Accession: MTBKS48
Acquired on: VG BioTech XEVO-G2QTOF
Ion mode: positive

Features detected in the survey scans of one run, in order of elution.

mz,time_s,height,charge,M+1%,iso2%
1384.354,49,3.8e2,-,-,-
588.867,49,3.6e2,-,-,-
878.567,49,8.2e2,-,-,-
571.752,49,4.0e2,-,-,-
210.883,49,5.5e2,-,-,-
528.749,49,3.3e2,-,-,-
487.797,49,6.6e2,-,-,-
796.600,49,5.2e2,-,-,-
502.918,49,6.9e2,-,-,-
601.785,49,4.9e2,-,-,-
880.576,49,4.6e2,-,-,-
794.638,49,3.6e2,-,-,-
628.778,49,7.3e2,-,-,-
571.756,49,7.0e2,-,-,-
336.990,49,5.8e2,-,-,-
460.857,49,8.8e2,-,-,-
433.845,49,8.0e2,-,-,-
544.818,49,7.7e2,-,-,-
630.776,49,5.1e2,-,-,-
672.833,49,4.6e2,-,-,-
378.911,49,4.0e2,-,-,-
455.973,49,3.8e2,-,-,-
585.766,49,3.5e2,-,-,-
477.988,50,5.5e2,-,-,-
105.108,50,4.8e2,-,-,-
333.888,50,4.6e2,-,-,-
156.079,50,4.3e2,-,-,-
519.893,50,4.3e2,-,-,-
252.034,50,9.3e2,-,-,-
324.961,50,8.6e2,-,-,-
558.835,50,5.9e2,-,-,-
546.823,50,5.6e2,-,-,-
644.792,50,5.3e2,-,-,-
196.050,50,8.9e2,-,-,-
394.031,50,7.9e2,-,-,-
392.915,50,6.6e2,-,-,-
378.899,50,4.8e2,-,-,-
381.085,50,7.8e2,-,-,-
435.935,50,5.5e2,-,-,-
419.938,50,5.2e2,-,-,-
474.871,50,4.5e2,-,-,-
519.011,50,4.3e2,-,-,-
191.946,50,4.1e2,-,-,-
418.024,50,3.7e2,-,-,-
165.967,50,8.6e2,-,-,-
449.949,50,8.2e2,-,-,-
380.978,50,7.1e2,-,-,-
478.966,50,5.9e2,-,-,-
349.993,50,5.2e2,-,-,-
433.954,50,5.1e2,-,-,-
423.039,50,3.4e2,-,-,-
431.945,50,3.3e2,-,-,-
563.006,50,6.1e2,-,-,-
207.207,50,5.4e2,-,-,-
490.973,50,4.7e2,-,-,-
508.980,50,4.6e2,-,-,-
367.989,50,4.4e2,-,-,-
535.999,50,6.7e2,-,-,-
259.988,50,4.0e2,-,-,-
431.930,50,3.9e2,-,-,-
304.158,50,3.6e2,-,-,-
577.032,50,6.9e2,-,-,-
207.014,50,4.0e2,-,-,-
259.984,51,9.1e2,-,-,-
591.044,51,6.2e2,-,-,-
410.987,51,5.6e2,-,-,-
379.974,51,3.5e2,-,-,-
383.078,51,3.5e2,-,-,-
189.134,51,8.2e2,-,-,-
342.107,51,7.6e2,-,-,-
291.975,51,9.6e2,-,-,-
157.109,51,6.9e2,-,-,-
207.016,51,4.9e2,-,-,-
171.017,51,8.9e2,-,-,-
261.932,51,4.5e2,-,-,-
110.072,51,4.2e2,-,-,-
321.185,51,3.7e2,-,-,-
358.183,51,3.5e2,-,-,-
106.050,51,4.9e2,-,-,-
380.060,51,3.7e2,-,-,-
189.135,51,7.8e2,-,-,-
116.035,51,4.4e2,-,-,-
210.978,51,3.6e2,-,-,-
431.995,51,4.3e2,-,-,-
321.191,51,3.8e2,-,-,-
254.019,51,9.1e2,-,-,-
373.027,51,8.8e2,-,-,-
236.999,51,5.3e2,-,-,-
101.071,51,5.3e2,-,-,-
168.005,51,4.2e2,-,-,-
331.098,52,7.2e2,1,18,-
261.928,52,5.1e2,-,-,-
305.153,52,3.5e2,-,-,-
293.143,52,7.7e2,-,-,-
134.046,52,5.3e2,-,-,-
320.966,52,4.2e2,-,-,-
219.021,52,4.0e2,-,-,-
432.000,52,7.1e2,-,-,-
87.044,52,5.3e2,-,-,-
395.057,52,4.6e2,-,-,-
310.830,52,4.4e2,-,-,-
315.100,52,3.5e2,-,-,-
279.050,52,4.5e2,-,-,-
134.043,52,4.1e2,-,-,-
214.059,52,7.8e2,-,-,-
304.148,52,5.7e2,-,-,-
335.075,52,5.0e2,-,-,-
223.970,52,4.4e2,-,-,-
215.019,53,3.5e2,-,-,-
186.017,53,4.0e2,-,-,-
223.974,53,3.4e2,-,-,-
216.067,53,3.4e2,-,-,-
149.064,53,5.0e2,-,-,-
215.015,54,4.1e2,-,-,-
219.029,54,6.8e2,-,-,-
285.016,54,4.6e2,-,-,-
335.070,54,3.3e2,-,-,-
397.073,54,7.3e2,-,-,-
205.086,54,4.9e2,-,-,-
149.064,54,4.7e2,-,-,-
134.045,54,6.2e2,-,-,-
173.020,54,8.1e2,-,-,-
115.040,54,3.6e2,-,-,-
383.072,55,4.5e2,-,-,-
617.163,55,3.7e2,1,47,-
446.185,55,3.7e2,-,-,-
179.056,55,3.3e2,-,-,-
335.079,55,3.3e2,-,-,-
382.084,55,9.3e2,-,-,-
225.016,55,4.4e2,-,-,-
98.984,55,7.5e2,-,-,-
291.120,55,4.9e2,-,-,-
448.161,55,4.5e2,-,-,-
123.076,55,4.2e2,-,-,-
235.095,55,3.8e2,-,-,-
685.232,55,3.5e2,-,-,-
119.034,55,3.4e2,-,-,-
149.061,55,3.4e2,-,-,-
487.167,55,7.5e2,-,-,-
177.060,56,4.7e2,-,-,-
441.100,56,4.7e2,-,-,-
206.102,56,3.7e2,-,-,-
328.115,56,7.1e2,-,-,-
143.080,56,4.0e2,-,-,-
819.189,56,7.9e2,1,25,-
588.178,56,3.5e2,-,-,-
175.119,56,4.1e2,-,-,-
344.124,56,8.6e2,-,-,-
650.177,56,4.7e2,-,-,-
136.080,56,4.5e2,-,-,-
315.123,56,9.4e2,1,15,-
199.060,56,7.8e2,-,-,-
136.077,56,4.3e2,-,-,-
294.038,56,4.2e2,-,-,-
148.083,56,4.0e2,-,-,-
345.117,56,3.3e2,-,-,-
263.087,56,6.1e2,-,-,-
131.050,56,4.0e2,-,-,-
771.186,56,3.3e2,-,-,-
357.132,56,4.5e2,-,-,-
576.137,57,7.7e2,-,-,-
538.187,57,5.1e2,-,-,-
357.138,57,3.6e2,-,-,-
203.150,57,7.0e2,-,-,-
538.178,57,6.4e2,-,-,-
417.155,57,6.4e2,-,-,-
204.089,57,4.6e2,-,-,-
995.364,57,3.7e2,-,-,-
173.090,57,3.5e2,-,-,-
532.223,57,5.7e2,-,-,-
652.229,57,4.4e2,-,-,-
128.044,57,4.3e2,-,-,-
91.038,57,3.4e2,-,-,-
326.114,57,7.2e2,-,-,-
523.187,57,5.4e2,-,-,-
161.092,57,4.4e2,-,-,-
255.105,57,9.7e2,-,-,-
115.041,57,3.6e2,-,-,-
621.246,57,5.7e2,-,-,-
800.300,57,5.1e2,1,48,-
553.154,57,4.7e2,-,-,-
490.179,57,4.2e2,-,-,-
228.053,57,3.6e2,-,-,-
487.164,57,9.1e2,-,-,-
204.087,57,6.1e2,-,-,-
115.037,57,5.8e2,-,-,-
144.064,57,5.2e2,-,-,-
271.082,58,8.6e2,-,-,-
259.083,58,7.7e2,-,-,-
214.051,58,4.8e2,-,-,-
376.125,58,7.1e2,-,-,-
417.160,58,5.1e2,-,-,-
246.063,58,5.0e2,-,-,-
487.155,58,4.7e2,-,-,-
705.177,58,3.7e2,-,-,-
506.172,58,3.5e2,-,-,-
250.094,58,3.6e2,-,-,-
441.106,58,7.2e2,-,-,-
144.066,58,5.2e2,-,-,-
132.051,58,5.0e2,-,-,-
223.060,58,4.8e2,-,-,-
1027.368,58,4.5e2,1,71,-
256.084,58,5.2e2,-,-,-
800.310,58,4.0e2,-,-,-
344.127,58,7.6e2,-,-,-
376.130,58,6.4e2,-,-,-
847.296,58,5.1e2,-,-,-
329.118,58,5.1e2,-,-,-
553.163,58,3.8e2,-,-,-
160.098,58,3.7e2,-,-,-
99.044,58,8.9e2,-,-,-
370.169,58,4.7e2,-,-,-
245.114,58,3.4e2,-,-,-
130.032,58,9.3e2,-,-,-
235.095,58,4.0e2,-,-,-
303.138,58,3.7e2,-,-,-
214.058,59,9.0e2,-,-,-
199.063,59,5.9e2,-,-,-
408.117,59,5.6e2,-,-,-
238.039,59,5.5e2,-,-,-
783.221,59,4.8e2,-,-,-
541.148,59,3.6e2,-,-,-
392.125,59,7.1e2,-,-,-
174.039,59,5.5e2,-,-,-
246.061,59,4.2e2,-,-,-
136.062,59,8.1e2,-,-,-
667.227,59,6.8e2,-,-,-
461.201,59,5.6e2,-,-,-
168.066,59,4.4e2,-,-,-
146.064,59,4.0e2,-,-,-
423.091,59,3.6e2,-,-,-
361.145,59,3.4e2,-,-,-
271.080,59,9.2e2,-,-,-
204.085,59,4.7e2,-,-,-
474.166,59,3.6e2,-,-,-
314.127,59,3.5e2,-,-,-
623.256,59,3.4e2,-,-,-
505.191,59,6.0e2,-,-,-
253.068,59,5.7e2,-,-,-
667.235,59,4.6e2,-,-,-
184.075,59,3.4e2,-,-,-
69.034,59,9.6e2,-,-,-
219.099,59,8.4e2,-,-,-
146.092,59,7.6e2,-,-,-
686.243,59,7.0e2,-,-,-
783.204,59,6.9e2,-,-,-
307.105,59,4.4e2,-,-,-
259.079,59,4.4e2,-,-,-
147.082,59,4.2e2,-,-,-
268.103,59,3.8e2,-,-,-
440.046,59,3.6e2,-,-,-
276.118,59,3.4e2,-,-,-
111.045,59,3.3e2,-,-,-
541.143,59,4.6e2,-,-,-
87.026,59,4.3e2,-,-,-
241.071,59,3.5e2,-,-,-
476.011,59,7.4e2,-,-,-
329.136,59,7.1e2,-,-,-
555.116,59,5.6e2,-,-,-
164.063,59,4.0e2,-,-,-
723.187,59,3.5e2,1,36,-
129.058,59,7.2e2,-,-,-
250.015,59,4.9e2,-,-,-
462.209,59,3.3e2,-,-,-
130.034,60,6.4e2,-,-,-
439.063,60,3.9e2,-,-,-
175.117,60,3.9e2,-,-,-
523.178,60,9.2e2,-,-,-
276.003,60,7.8e2,-,-,-
128.042,60,7.2e2,-,-,-
219.094,60,5.4e2,-,-,-
298.150,60,3.6e2,-,-,-
622.256,60,9.3e2,-,-,-
177.039,60,5.4e2,-,-,-
225.014,60,5.3e2,-,-,-
129.037,60,4.4e2,-,-,-
723.198,60,4.3e2,-,-,-
802.320,60,4.1e2,-,-,-
220.081,60,4.1e2,-,-,-
407.111,60,4.0e2,-,-,-
783.214,60,7.5e2,-,-,-
117.075,60,6.6e2,-,-,-
119.089,60,6.2e2,-,-,-
241.155,60,4.7e2,-,-,-
174.076,60,8.0e2,-,-,-
372.110,60,6.5e2,-,-,-
219.098,60,5.7e2,-,-,-
365.103,60,3.9e2,-,-,-
130.028,60,3.4e2,-,-,-
141.017,60,4.0e2,-,-,-
372.115,60,8.0e2,-,-,-
664.114,60,4.3e2,-,-,-
169.035,60,3.7e2,-,-,-
613.149,60,3.4e2,-,-,-
476.006,60,7.0e2,-,-,-
189.040,60,3.6e2,-,-,-
307.082,61,7.2e2,-,-,-
128.069,61,6.5e2,-,-,-
783.229,61,4.4e2,-,-,-
98.984,61,6.4e2,-,-,-
307.078,61,5.8e2,-,-,-
834.083,61,4.0e2,-,-,-
113.023,61,3.4e2,-,-,-
175.112,61,4.3e2,-,-,-
313.138,61,7.3e2,-,-,-
277.968,61,3.7e2,-,-,-
438.060,61,5.6e2,-,-,-
348.077,61,4.6e2,-,-,-
308.087,61,3.6e2,-,-,-
234.017,61,6.0e2,-,-,-
834.099,61,3.6e2,-,-,-
365.103,61,3.5e2,-,-,-
263.091,61,8.2e2,-,-,-
397.055,61,4.4e2,-,-,-
307.092,61,3.7e2,-,-,-
348.065,62,5.5e2,-,-,-
128.037,62,4.4e2,-,-,-
311.128,62,6.9e2,-,-,-
197.069,62,8.7e2,-,-,-
383.087,62,6.9e2,-,-,-
198.056,62,5.2e2,-,-,-
275.992,62,7.1e2,-,-,-
198.041,63,4.7e2,-,-,-
197.065,63,5.5e2,-,-,-
396.050,63,4.5e2,-,-,-
147.080,63,4.5e2,-,-,-
365.107,65,3.7e2,-,-,-
157.013,65,3.3e2,-,-,-
225.016,65,4.2e2,-,-,-
279.046,65,7.8e2,1,19,22
175.023,65,5.1e2,-,-,-
311.131,65,3.6e2,-,-,-
396.030,66,5.1e2,-,-,-
163.060,66,5.2e2,-,-,-
85.029,66,8.9e2,1,10,-
277.000,66,3.3e2,-,-,-
441.104,66,3.9e2,-,-,-
279.050,66,6.7e2,-,-,-
397.046,66,4.6e2,1,25,-
235.093,66,3.8e2,-,-,-
365.104,67,3.9e2,-,-,-
217.083,67,3.8e2,-,-,-
307.082,67,3.8e2,-,-,-
396.037,67,5.1e2,-,-,-
325.120,67,5.1e2,-,-,-
145.050,67,8.8e2,-,-,-
197.068,67,4.1e2,-,-,-
277.976,67,3.7e2,-,-,-
175.020,68,4.6e2,-,-,-
189.041,68,3.6e2,-,-,-
261.036,68,7.0e2,-,-,-
277.971,68,5.9e2,-,-,-
157.013,68,4.1e2,-,-,-
277.974,69,7.0e2,-,-,-
131.034,69,5.3e2,-,-,-
322.965,69,3.4e2,-,-,-
277.970,70,7.8e2,-,-,-
85.030,70,3.4e2,-,-,-
129.018,70,3.8e2,-,-,-
332.134,70,3.9e2,-,-,-
141.959,70,4.6e2,-,-,-
327.121,71,3.3e2,-,-,-
381.068,72,3.3e2,-,-,-
141.957,72,4.4e2,-,-,-
263.088,72,5.9e2,-,-,-
145.050,72,4.2e2,-,-,-
85.029,72,3.4e2,-,-,-
325.114,72,3.3e2,-,-,-
175.023,73,7.0e2,-,-,-
275.992,73,4.9e2,-,-,-
157.014,73,4.1e2,-,-,-
275.998,73,3.8e2,-,-,-
72.081,73,4.4e2,-,-,-
128.951,73,3.4e2,-,-,-
124.037,73,3.4e2,-,-,-
163.059,74,4.2e2,-,-,-
158.962,74,5.1e2,-,-,-
175.026,74,3.5e2,-,-,-
543.130,74,3.3e2,-,-,-
396.039,74,4.0e2,-,-,-
124.039,74,5.4e2,-,-,-
130.050,75,8.0e2,-,-,-
72.081,76,7.3e2,-,-,-
135.945,76,3.9e2,-,-,-
127.041,76,3.5e2,-,-,-
213.060,76,6.3e2,-,-,-
158.962,77,4.7e2,-,-,-
136.062,77,3.5e2,-,-,-
214.056,77,4.1e2,-,-,-
158.960,78,3.7e2,-,-,-
130.965,78,3.7e2,-,-,-
263.084,79,4.6e2,-,-,-
146.093,80,6.5e2,-,-,-
135.946,80,3.6e2,-,-,-
128.950,80,3.5e2,-,-,-
135.948,80,3.5e2,-,-,-
113.965,80,3.4e2,-,-,-
146.088,80,4.1e2,-,-,-
212.063,81,4.7e2,-,-,-
146.094,81,5.3e2,-,-,-
